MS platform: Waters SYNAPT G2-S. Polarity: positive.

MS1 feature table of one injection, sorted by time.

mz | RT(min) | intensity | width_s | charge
518.2231 | 7.37 | 3.3e3 | 30 | 1
293.2259 | 7.37 | 3.2e3 | 30 | -
197.1321 | 7.37 | 3.1e3 | 30 | -
253.1948 | 7.37 | 3.0e3 | 42 | -
167.0852 | 7.37 | 2.6e3 | 30 | -
194.1089 | 7.37 | 2.6e3 | 25 | -
462.2658 | 7.43 | 1.2e6 | 30 | 1
480.2761 | 7.43 | 4.0e5 | 30 | 1
538.2785 | 7.43 | 2.0e5 | 30 | 1
498.2864 | 7.43 | 1.3e5 | 30 | 1
554.2449 | 7.43 | 6.6e4 | 30 | 1
560.2602 | 7.43 | 5.9e4 | 38 | 1
572.2160 | 7.43 | 3.3e4 | 35 | 1
520.2679 | 7.43 | 3.2e4 | 35 | 1
209.1325 | 7.43 | 2.0e4 | 30 | 1
280.1096 | 7.43 | 1.8e4 | 30 | 2
465.2670 | 7.43 | 1.7e4 | 17 | 1
413.2649 | 7.43 | 1.7e4 | 35 | 1
250.6105 | 7.43 | 1.5e4 | 30 | -
502.2573 | 7.43 | 1.5e4 | 30 | 1
484.2471 | 7.43 | 1.3e4 | 30 | 1
259.5964 | 7.43 | 1.1e4 | 30 | 2
281.1082 | 7.43 | 8.8e3 | 30 | 2
395.2537 | 7.43 | 7.3e3 | 30 | 1
795.9218 | 7.43 | 7.2e3 | 21 | 2
279.1095 | 7.43 | 6.2e3 | 30 | 2
552.2019 | 7.43 | 5.9e3 | 30 | -
183.1168 | 7.43 | 5.7e3 | 35 | -
571.2175 | 7.43 | 5.2e3 | 30 | -
179.0853 | 7.43 | 5.0e3 | 35 | -
481.2390 | 7.43 | 4.9e3 | 26 | 2
260.5947 | 7.43 | 4.9e3 | 30 | -
536.1958 | 7.43 | 4.9e3 | 30 | -
533.3228 | 7.43 | 4.8e3 | 30 | -
169.1011 | 7.43 | 4.6e3 | 35 | -
806.9133 | 7.43 | 4.5e3 | 21 | 2
289.1773 | 7.43 | 4.4e3 | 30 | -
152.0620 | 7.43 | 4.3e3 | 35 | -
803.9053 | 7.43 | 4.2e3 | 21 | 2
377.2295 | 7.43 | 4.1e3 | 30 | -
817.9038 | 7.43 | 3.9e3 | 21 | 2
153.0696 | 7.43 | 3.9e3 | 35 | -
420.2187 | 7.43 | 3.6e3 | 25 | -
352.1567 | 7.43 | 3.6e3 | 30 | -
784.9315 | 7.43 | 3.6e3 | 21 | 2
178.0775 | 7.43 | 3.6e3 | 25 | -
354.1721 | 7.43 | 3.5e3 | 30 | -
500.2125 | 7.43 | 3.4e3 | 25 | -
814.8951 | 7.43 | 3.4e3 | 26 | 2
563.2282 | 7.43 | 3.4e3 | 26 | -
829.3980 | 7.43 | 3.4e3 | 25 | -
258.5961 | 7.43 | 3.4e3 | 30 | -
208.0637 | 7.43 | 3.1e3 | 30 | -
295.2048 | 7.43 | 3.1e3 | 30 | -
237.1639 | 7.43 | 3.0e3 | 30 | -
142.0773 | 7.43 | 2.9e3 | 35 | -
812.3906 | 7.43 | 2.8e3 | 26 | 2
792.9101 | 7.43 | 2.6e3 | 21 | -
801.9006 | 7.43 | 2.6e3 | 21 | -
822.8771 | 7.43 | 2.6e3 | 26 | -
811.3865 | 7.43 | 2.6e3 | 21 | -
439.3192 | 7.51 | 6.5e3 | 21 | 1
483.2742 | 7.51 | 6.1e3 | 47 | -
576.2344 | 7.51 | 6.1e3 | 35 | 1
405.1872 | 7.51 | 4.9e3 | 46 | -
233.1532 | 7.51 | 3.2e3 | 42 | -
237.1478 | 7.51 | 2.9e3 | 38 | -
393.3136 | 7.51 | 2.7e3 | 30 | -
401.2280 | 7.51 | 2.7e3 | 30 | -
450.2647 | 7.51 | 2.5e3 | 30 | -
355.2625 | 7.57 | 5.8e5 | 17 | 1
373.2726 | 7.57 | 1.3e5 | 17 | -
279.1561 | 7.57 | 1.4e4 | 26 | -
277.1405 | 7.57 | 1.3e4 | 25 | -
213.1636 | 7.57 | 6.3e3 | 38 | -
457.3293 | 7.57 | 6.1e3 | 17 | 1
239.1791 | 7.57 | 4.2e3 | 47 | -
247.1687 | 7.57 | 3.4e3 | 33 | -
259.1694 | 7.57 | 3.3e3 | 33 | -
273.1847 | 7.57 | 2.8e3 | 38 | -
187.1478 | 7.57 | 2.6e3 | 38 | -
495.3060 | 7.66 | 2.5e4 | 29 | -
473.3236 | 7.66 | 1.5e4 | 25 | 1
415.3214 | 7.66 | 8.9e3 | 21 | -
469.3283 | 7.66 | 4.2e3 | 12 | -
417.1855 | 7.66 | 3.2e3 | 33 | -
409.3086 | 7.66 | 2.8e3 | 26 | -
303.1560 | 7.72 | 1.7e4 | 26 | -
263.1632 | 7.72 | 5.8e3 | 21 | -
387.1770 | 7.72 | 4.8e3 | 33 | -
381.3144 | 7.72 | 2.9e3 | 16 | -
105.0700 | 7.72 | 2.8e3 | 51 | -
504.2730 | 7.72 | 2.7e3 | 68 | -
441.3376 | 7.78 | 8.6e3 | 21 | -
669.3239 | 7.78 | 2.5e3 | 24 | -
437.3036 | 7.86 | 1.2e4 | 17 | -
455.3139 | 7.86 | 1.0e4 | 34 | -
389.1921 | 7.86 | 9.9e3 | 26 | -
413.3048 | 7.86 | 5.7e3 | 17 | -
447.3084 | 7.86 | 4.9e3 | 50 | -
